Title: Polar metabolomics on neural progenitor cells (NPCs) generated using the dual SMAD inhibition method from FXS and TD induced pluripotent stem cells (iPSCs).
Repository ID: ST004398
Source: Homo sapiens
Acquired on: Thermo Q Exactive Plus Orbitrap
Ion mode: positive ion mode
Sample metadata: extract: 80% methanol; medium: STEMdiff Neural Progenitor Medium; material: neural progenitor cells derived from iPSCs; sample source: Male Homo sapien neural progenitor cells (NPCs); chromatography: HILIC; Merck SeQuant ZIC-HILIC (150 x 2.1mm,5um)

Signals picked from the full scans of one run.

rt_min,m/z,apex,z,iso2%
12.23,137.065,1.2e5,-,-
12.23,183.975,7.5e4,-,-
12.23,165.091,5.5e4,-,-
12.23,204.007,5.2e4,-,-
12.23,165.071,4.7e4,-,-
12.23,165.077,4.4e4,-,-
12.23,380.894,4.2e4,-,-
12.23,257.153,3.6e4,-,-
12.25,122.006,1.7e5,-,-
12.25,144.927,1.5e5,-,-
12.25,242.999,7.3e4,-,-
12.25,197.017,5.7e4,-,-
12.25,124.112,5.2e4,-,-
12.25,115.054,4.4e4,-,-
12.25,96.958,4.3e4,-,-
12.25,197.008,3.9e4,-,-
12.25,154.123,3.9e4,-,-
12.28,164.930,3.9e5,-,-
12.28,137.065,1.8e5,-,-
12.28,137.984,5.3e4,-,-
12.28,136.950,5.1e4,-,-
12.28,375.937,4.7e4,-,-
12.28,297.960,4.3e4,-,-
12.28,277.179,4.2e4,-,-
12.28,123.092,4.0e4,-,-
12.28,278.211,3.5e4,-,-
12.28,151.112,3.3e4,-,-
12.30,186.944,1.1e5,-,-
12.30,180.904,7.2e4,-,-
12.30,199.169,5.5e4,-,-
12.30,241.216,5.5e4,-,-
12.30,136.112,5.0e4,-,-
12.30,142.142,4.8e4,-,-
12.30,213.185,4.6e4,-,-
12.30,250.201,4.6e4,-,-
12.30,196.126,3.7e4,-,-
12.33,132.077,4.3e5,-,-
12.33,239.106,2.1e5,-,-
12.33,157.170,1.1e5,-,-
12.33,147.168,8.1e4,-,-
12.33,147.055,5.3e4,-,-
12.33,389.345,4.6e4,-,-
12.33,120.089,4.5e4,-,-
12.35,137.076,2.6e5,-,-
12.35,233.149,2.6e5,-,-
12.35,107.061,1.7e5,-,-
12.35,223.954,1.4e5,-,-
12.35,120.972,1.1e5,-,-
12.35,487.213,9.1e4,-,-
12.35,121.076,5.7e4,-,-
12.35,284.961,5.6e4,-,-
12.35,185.077,5.6e4,-,-
12.35,169.122,5.2e4,-,-
12.35,184.133,3.9e4,-,-
12.37,347.142,3.2e5,1,-
12.37,137.067,2.3e5,-,-
12.37,139.075,1.1e5,-,-
12.37,234.133,1.0e5,-,-
12.37,365.105,6.9e4,-,-
12.37,181.031,6.4e4,-,-
12.37,123.081,6.1e4,-,-
12.37,374.903,4.9e4,-,-
12.37,241.179,4.6e4,-,-
12.37,78.956,4.5e4,-,-
12.37,142.026,3.5e4,-,-
12.40,138.068,2.4e5,-,-
12.40,137.053,8.3e4,-,-
12.40,137.087,8.2e4,-,-
12.40,369.150,6.3e4,-,-
12.40,185.117,5.1e4,-,-
12.42,203.223,1.1e5,-,-
12.42,186.124,6.3e4,-,-
12.42,137.060,6.0e4,-,-
12.42,207.138,5.4e4,-,-
12.42,152.107,4.8e4,-,-
12.42,137.122,4.1e4,-,-
12.45,255.097,5.8e4,-,-
12.45,96.056,5.1e4,-,-
12.47,94.066,1.9e5,-,-
12.47,268.211,7.5e4,-,-
12.47,122.097,7.4e4,-,-
12.47,251.070,4.9e4,-,-
12.47,200.143,4.6e4,-,-
12.49,258.110,2.0e5,-,-
12.49,198.112,8.4e4,-,-
12.49,216.123,4.9e4,-,-
12.49,120.102,4.9e4,-,-
12.49,188.128,4.8e4,-,-
12.49,133.076,4.4e4,-,-
12.52,464.019,9.8e4,-,-
12.52,257.153,6.7e4,-,-
12.52,194.154,5.2e4,-,-
12.54,388.022,2.2e5,-,-
12.54,407.054,1.8e5,-,-
12.54,442.023,1.1e5,-,-
12.54,417.376,5.7e4,-,-
12.54,159.100,5.5e4,-,-
12.54,138.103,5.5e4,-,-
12.54,150.091,5.4e4,-,-
12.54,127.050,5.3e4,-,-
12.54,146.154,5.3e4,-,-
12.54,167.118,5.3e4,-,-
12.54,114.128,5.2e4,-,-
12.54,227.164,3.6e4,-,-
12.56,315.272,9.7e4,-,-
12.56,709.090,9.2e4,-,-
12.56,225.196,6.3e4,-,-
12.56,436.342,5.8e4,-,-
12.56,186.008,5.7e4,-,-
12.56,228.196,5.6e4,-,-
12.56,130.123,4.6e4,-,-
12.56,120.056,4.5e4,-,-
12.56,160.181,4.1e4,-,-
12.59,286.055,5.3e5,1,-
12.59,555.146,2.2e5,-,-
12.59,401.050,1.1e5,-,-
12.59,400.053,9.4e4,-,-
12.59,395.165,7.3e4,-,-
12.59,660.172,6.3e4,-,-
12.59,80.518,5.8e4,-,-
12.59,83.050,5.3e4,-,-
12.59,166.050,5.2e4,-,-
12.59,149.117,5.1e4,-,-
12.59,150.103,4.5e4,-,-
12.61,468.182,5.6e5,1,-
12.61,687.111,3.9e5,1,-
12.61,385.072,3.9e5,1,-
12.61,194.045,3.9e5,-,-
12.61,258.061,3.9e5,1,-
12.61,212.055,3.0e5,-,-
12.61,425.139,1.4e5,-,-
12.61,382.014,1.2e5,-,-
12.61,421.181,1.1e5,-,-
12.61,681.097,1.0e5,-,-
12.61,240.050,1.0e5,-,-
12.61,703.080,9.4e4,-,-
12.61,429.036,7.3e4,-,-
12.61,222.039,6.5e4,-,-
12.61,377.229,6.4e4,-,-
12.61,176.143,5.8e4,-,-
12.61,383.129,5.1e4,-,-
12.61,213.094,4.7e4,-,-
12.61,199.185,3.7e4,-,-
12.64,191.102,3.2e5,-,-
12.64,173.128,1.3e5,-,-
12.64,464.003,1.0e5,-,-
12.64,422.035,1.0e5,-,-
12.64,408.056,6.0e4,-,-
12.64,271.226,4.6e4,-,-
12.64,213.148,4.5e4,-,-
12.64,389.345,4.4e4,-,-
12.66,214.099,6.7e4,-,-
12.66,285.200,6.5e4,-,-
12.66,490.151,6.4e4,-,-
12.66,198.124,4.8e4,-,-
12.68,367.044,1.2e5,-,-
12.68,162.076,7.3e4,-,-
12.68,170.092,5.2e4,-,-
12.71,148.110,8.8e4,-,-
12.71,82.066,4.9e4,-,-
12.73,129.102,3.8e5,-,-
12.73,358.200,8.6e4,-,-
12.73,210.108,8.2e4,-,-
12.73,249.067,5.5e4,-,-
12.73,97.084,5.4e4,-,-
12.73,107.086,4.3e4,-,-
12.73,147.108,3.8e4,-,-
12.75,191.077,2.6e5,-,-
12.75,231.069,7.9e4,-,-
12.75,267.059,4.7e4,-,-
12.75,284.294,4.6e4,-,-
12.78,251.135,6.0e4,-,-
12.78,143.048,4.8e4,-,-
12.78,119.040,4.6e4,-,-
12.78,99.067,4.4e4,-,-
12.78,164.107,4.4e4,-,-
12.78,289.041,4.3e4,-,-
12.78,168.077,3.9e4,-,-
12.80,169.094,2.7e5,-,-
12.80,106.087,5.5e4,-,-
12.80,176.093,4.8e4,-,-
12.80,194.126,3.3e4,-,-
12.80,95.050,3.2e4,-,-
12.83,209.074,1.2e5,-,-
12.83,197.128,5.5e4,-,-
12.83,219.983,5.4e4,-,-
12.83,209.154,4.6e4,-,-
12.83,228.196,4.4e4,-,-
12.85,262.907,9.1e4,-,-
12.85,205.004,5.3e4,-,-
12.87,165.091,6.2e4,-,-
12.87,164.093,5.6e4,-,-
12.87,153.066,4.7e4,-,-
12.87,88.095,3.3e4,-,-
12.90,96.958,4.7e4,-,-
12.90,226.180,4.5e4,-,-
12.90,256.983,4.4e4,-,-
12.90,222.149,4.2e4,-,-
12.90,145.170,3.7e4,-,-
12.92,70.066,1.0e5,-,-
